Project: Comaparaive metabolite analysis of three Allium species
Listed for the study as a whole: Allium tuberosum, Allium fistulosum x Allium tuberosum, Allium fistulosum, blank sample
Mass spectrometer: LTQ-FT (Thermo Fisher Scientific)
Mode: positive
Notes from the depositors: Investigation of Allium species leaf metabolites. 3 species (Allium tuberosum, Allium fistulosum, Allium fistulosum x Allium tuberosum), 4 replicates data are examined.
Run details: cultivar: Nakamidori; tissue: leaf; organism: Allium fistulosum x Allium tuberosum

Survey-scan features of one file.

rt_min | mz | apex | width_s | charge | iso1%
38.42 | 810.879 | 3.2e4 | 42 | 2 | 51
38.42 | 269.812 | 1.9e4 | 49 | - | -
38.42 | 389.105 | 1.6e4 | 9 | - | -
38.46 | 378.039 | 4.4e4 | 117 | 1 | 31
38.46 | 297.082 | 2.8e4 | 63 | - | -
38.49 | 266.233 | 3.3e4 | 103 | - | -
38.52 | 315.089 | 4.0e4 | 61 | - | -
38.55 | 1113.482 | 4.8e4 | 9 | - | -
38.55 | 357.014 | 2.3e4 | 8 | - | -
38.55 | 415.018 | 1.9e4 | 39 | - | -
38.61 | 315.087 | 2.9e4 | 22 | - | -
38.61 | 1408.452 | 1.9e4 | 26 | - | -
38.63 | 224.012 | 6.8e4 | 23 | - | -
38.63 | 142.097 | 2.3e4 | 21 | - | -
38.74 | 224.012 | 6.3e4 | 10 | - | -
38.74 | 541.281 | 3.7e4 | 26 | - | -
38.74 | 253.086 | 3.4e4 | 50 | - | -
38.77 | 812.419 | 2.4e4 | 140 | - | -
38.77 | 963.047 | 2.0e4 | 36 | - | -
38.80 | 1113.479 | 5.1e4 | 10 | 1 | 70
38.80 | 341.606 | 2.7e4 | 12 | - | -
38.83 | 344.316 | 2.9e4 | 7 | - | -
38.86 | 810.376 | 4.3e4 | 77 | - | -
38.86 | 359.750 | 2.0e4 | 9 | - | -
38.89 | 236.184 | 6.7e4 | 23 | - | -
38.92 | 464.134 | 1.8e4 | 22 | - | -
38.95 | 389.116 | 2.4e4 | 46 | - | -
38.95 | 142.098 | 2.2e4 | 38 | - | -
38.98 | 541.281 | 3.6e4 | 57 | - | -
38.98 | 380.036 | 2.0e4 | 14 | - | -
38.98 | 338.109 | 1.6e4 | 41 | - | -
39.01 | 227.128 | 4.8e4 | 12 | - | -
39.01 | 359.745 | 1.6e4 | 9 | - | -
39.04 | 818.915 | 2.0e4 | 37 | - | -
39.04 | 1495.680 | 1.6e4 | 12 | - | -
39.07 | 327.008 | 1.7e4 | 10 | - | -
39.10 | 540.947 | 8.6e4 | 146 | - | -
39.10 | 363.100 | 2.1e4 | 21 | - | -
39.10 | 1140.657 | 1.7e4 | 12 | - | -
39.12 | 224.012 | 5.3e4 | 14 | - | -
39.12 | 280.248 | 2.2e4 | 33 | - | -
39.15 | 227.128 | 4.5e4 | 17 | - | -
39.15 | 249.206 | 3.6e4 | 28 | - | -
39.15 | 810.882 | 3.3e4 | 33 | - | -
39.18 | 236.184 | 6.5e4 | 9 | - | -
39.21 | 390.112 | 8.1e4 | 150 | - | -
39.21 | 315.096 | 7.0e4 | 30 | - | -
39.21 | 465.127 | 3.8e4 | 131 | - | -
39.21 | 315.089 | 3.6e4 | 40 | - | -
39.21 | 376.032 | 3.2e4 | 58 | - | -
39.21 | 297.082 | 2.9e4 | 15 | - | -
39.21 | 1057.093 | 2.7e4 | 23 | - | -
39.21 | 389.105 | 1.8e4 | 35 | - | -
39.27 | 227.983 | 1.7e4 | 31 | - | -
39.30 | 810.935 | 4.7e4 | 32 | - | -
39.30 | 610.294 | 3.7e4 | 42 | - | -
39.30 | 359.748 | 1.9e4 | 40 | - | -
39.33 | 633.203 | 1.8e4 | 10 | - | -
39.35 | 810.380 | 4.2e4 | 49 | 1 | 27
39.35 | 818.413 | 2.3e4 | 37 | - | -
39.38 | 762.492 | 2.4e4 | 17 | - | -
39.38 | 415.018 | 2.1e4 | 24 | - | -
39.41 | 682.091 | 3.3e4 | 94 | - | -
39.41 | 253.086 | 3.2e4 | 50 | - | -
39.44 | 391.109 | 5.5e4 | 68 | - | -
39.44 | 597.304 | 3.5e4 | 12 | - | -
39.44 | 249.206 | 3.0e4 | 18 | - | -
39.47 | 810.876 | 3.3e4 | 47 | - | -
39.47 | 142.098 | 2.1e4 | 7 | - | -
39.47 | 227.128 | 2.0e4 | 14 | - | -
39.47 | 1140.656 | 1.6e4 | 42 | - | -
39.50 | 316.097 | 5.9e4 | 11 | - | -
39.50 | 961.794 | 2.9e4 | 29 | - | -
39.50 | 330.337 | 2.9e4 | 9 | - | -
39.53 | 269.813 | 2.1e4 | 15 | - | -
39.59 | 376.042 | 5.5e4 | 131 | - | -
39.59 | 609.240 | 2.1e4 | 87 | - | -
39.62 | 224.012 | 6.8e4 | 24 | - | -
39.62 | 519.139 | 2.1e4 | 89 | - | -
39.65 | 241.143 | 6.1e4 | 11 | - | -
39.65 | 215.849 | 1.6e4 | 21 | - | -
39.68 | 236.184 | 5.6e4 | 7 | - | -
39.71 | 599.410 | 9.1e4 | 34 | - | -
39.71 | 311.995 | 1.6e4 | 11 | - | -
39.75 | 478.293 | 8.0e4 | 7 | 1 | 26
39.75 | 378.025 | 2.0e4 | 58 | - | -
39.78 | 249.206 | 3.6e4 | 52 | - | -
39.78 | 266.233 | 2.5e4 | 81 | - | -
39.81 | 376.032 | 2.7e4 | 15 | - | -
39.81 | 391.284 | 1.6e4 | 46 | - | -
39.84 | 583.415 | 2.1e4 | 10 | - | -
39.90 | 540.947 | 7.5e4 | 42 | - | -
39.90 | 463.137 | 2.3e4 | 39 | - | -
39.90 | 269.812 | 2.0e4 | 8 | - | -
39.93 | 1101.663 | 1.7e4 | 72 | - | -
39.93 | 280.248 | 1.7e4 | 46 | - | -
39.96 | 600.413 | 2.7e4 | 34 | - | -
39.96 | 380.037 | 2.2e4 | 59 | - | -
39.99 | 375.672 | 5.1e4 | 11 | - | -
39.99 | 355.158 | 4.8e4 | 11 | - | -
39.99 | 655.402 | 4.8e4 | 13 | - | -
39.99 | 315.089 | 4.2e4 | 65 | - | -
40.03 | 672.417 | 9.1e4 | 11 | 1 | 36
40.03 | 637.380 | 8.9e4 | 11 | 1 | 29
40.03 | 391.109 | 5.4e4 | 59 | - | -
40.03 | 493.337 | 4.9e4 | 7 | - | -
40.03 | 755.315 | 4.6e4 | 11 | - | -
40.03 | 962.296 | 4.4e4 | 68 | - | -
40.03 | 1138.109 | 2.4e4 | 7 | - | -
40.03 | 378.029 | 2.3e4 | 65 | - | -
40.03 | 1495.685 | 2.0e4 | 29 | - | -
40.06 | 297.082 | 3.5e4 | 114 | - | -
40.06 | 376.032 | 3.0e4 | 13 | - | -
40.06 | 389.105 | 1.9e4 | 21 | - | -
40.09 | 1355.077 | 3.3e4 | 16 | - | -
40.12 | 409.031 | 3.2e4 | 109 | - | -
40.12 | 419.191 | 1.9e4 | 17 | - | -
40.15 | 1116.301 | 4.3e4 | 16 | - | -
40.15 | 630.192 | 1.8e4 | 135 | - | -
40.18 | 1470.427 | 1.0e5 | 26 | - | -
40.18 | 1103.322 | 5.6e4 | 24 | - | -
40.18 | 1129.529 | 3.0e4 | 8 | - | -
40.18 | 1129.778 | 2.6e4 | 27 | - | -
40.22 | 1102.821 | 9.6e4 | 18 | - | -
40.22 | 1102.571 | 7.0e4 | 27 | 2 | 131
40.22 | 1469.423 | 4.3e4 | 12 | 3 | 189
40.22 | 1102.320 | 3.1e4 | 10 | - | -
40.22 | 1116.049 | 2.9e4 | 29 | - | -
40.22 | 1469.697 | 2.0e4 | 14 | 3 | 133
40.25 | 1470.762 | 6.2e4 | 24 | - | -
40.25 | 253.086 | 2.8e4 | 46 | - | -
40.25 | 1471.096 | 2.5e4 | 37 | - | -
40.25 | 904.227 | 1.9e4 | 20 | - | -
40.25 | 1487.396 | 1.7e4 | 14 | 3 | 176
40.25 | 1487.999 | 1.6e4 | 9 | - | -
40.29 | 610.295 | 3.3e4 | 18 | - | -
40.29 | 1130.031 | 3.0e4 | 14 | - | -
40.29 | 376.032 | 2.5e4 | 14 | 1 | 32
40.29 | 642.211 | 1.8e4 | 27 | - | -
40.33 | 1116.551 | 5.1e4 | 20 | - | -
40.33 | 539.147 | 2.0e4 | 49 | - | -
40.33 | 1470.697 | 1.8e4 | 22 | - | -
40.33 | 269.812 | 1.6e4 | 12 | - | -
40.36 | 308.001 | 3.3e4 | 53 | - | -
40.36 | 215.850 | 1.7e4 | 25 | - | -
40.39 | 469.354 | 5.9e4 | 175 | - | -
40.39 | 615.405 | 3.3e4 | 27 | 1 | 38
40.39 | 1488.400 | 2.9e4 | 25 | - | -
40.39 | 962.796 | 2.1e4 | 40 | - | -
40.39 | 716.523 | 1.7e4 | 12 | - | -
40.42 | 224.012 | 6.3e4 | 33 | - | -
40.42 | 810.882 | 3.2e4 | 42 | - | -
40.45 | 539.627 | 1.7e4 | 9 | - | -
40.48 | 376.032 | 2.7e4 | 24 | - | -
40.48 | 378.027 | 2.2e4 | 35 | - | -
40.51 | 315.089 | 4.5e4 | 20 | - | -
40.51 | 609.311 | 2.2e4 | 111 | - | -
40.54 | 317.090 | 9.5e4 | 150 | - | -
40.54 | 558.586 | 2.5e4 | 30 | - | -
40.54 | 667.177 | 1.7e4 | 30 | - | -
40.60 | 359.749 | 1.9e4 | 15 | - | -
40.64 | 540.947 | 6.8e4 | 9 | - | -
40.64 | 610.295 | 2.9e4 | 13 | - | -
40.64 | 961.794 | 2.4e4 | 18 | - | -
40.64 | 419.190 | 2.0e4 | 15 | - | -
40.64 | 142.097 | 1.7e4 | 37 | - | -
40.67 | 249.206 | 3.6e4 | 85 | - | -
40.67 | 540.937 | 1.9e4 | 15 | - | -
40.73 | 610.275 | 4.8e4 | 13 | - | -
40.76 | 790.243 | 8.9e4 | 11 | 1 | 36
40.76 | 649.386 | 6.3e4 | 11 | 1 | 45
40.76 | 315.089 | 5.4e4 | 30 | - | -
40.76 | 1023.459 | 4.5e4 | 11 | 1 | 62
40.76 | 515.137 | 3.8e4 | 9 | - | -
40.76 | 316.088 | 1.6e4 | 11 | - | -
40.79 | 296.609 | 6.8e4 | 11 | - | -
40.79 | 446.254 | 6.8e4 | 11 | - | -
40.79 | 846.445 | 6.2e4 | 9 | - | -
40.79 | 556.163 | 4.8e4 | 11 | - | -
40.79 | 433.242 | 3.6e4 | 9 | - | -
40.79 | 794.237 | 3.6e4 | 7 | - | -
40.79 | 415.217 | 2.8e4 | 11 | - | -
40.79 | 578.311 | 1.9e4 | 17 | - | -
40.85 | 285.124 | 7.0e4 | 5 | - | -
40.85 | 492.227 | 2.5e4 | 7 | - | -
40.88 | 615.247 | 8.0e4 | 11 | - | -
40.88 | 1123.596 | 3.5e4 | 11 | 1 | 67
40.88 | 1125.688 | 1.6e4 | 26 | - | -
40.91 | 532.348 | 9.6e4 | 11 | 1 | 37
40.91 | 542.282 | 5.9e4 | 7 | - | -
40.91 | 353.269 | 5.6e4 | 9 | - | -
40.91 | 305.637 | 3.8e4 | 11 | - | -
40.91 | 1068.076 | 3.0e4 | 11 | - | -
40.91 | 756.554 | 2.0e4 | 36 | - | -
40.91 | 556.173 | 1.9e4 | 55 | - | -
40.97 | 540.947 | 6.7e4 | 19 | - | -
40.97 | 497.301 | 2.0e4 | 15 | - | -
41.01 | 655.390 | 9.2e4 | 11 | 1 | 26
41.01 | 810.879 | 3.3e4 | 28 | 2 | 61
41.04 | 377.041 | 8.4e4 | 490 | - | -
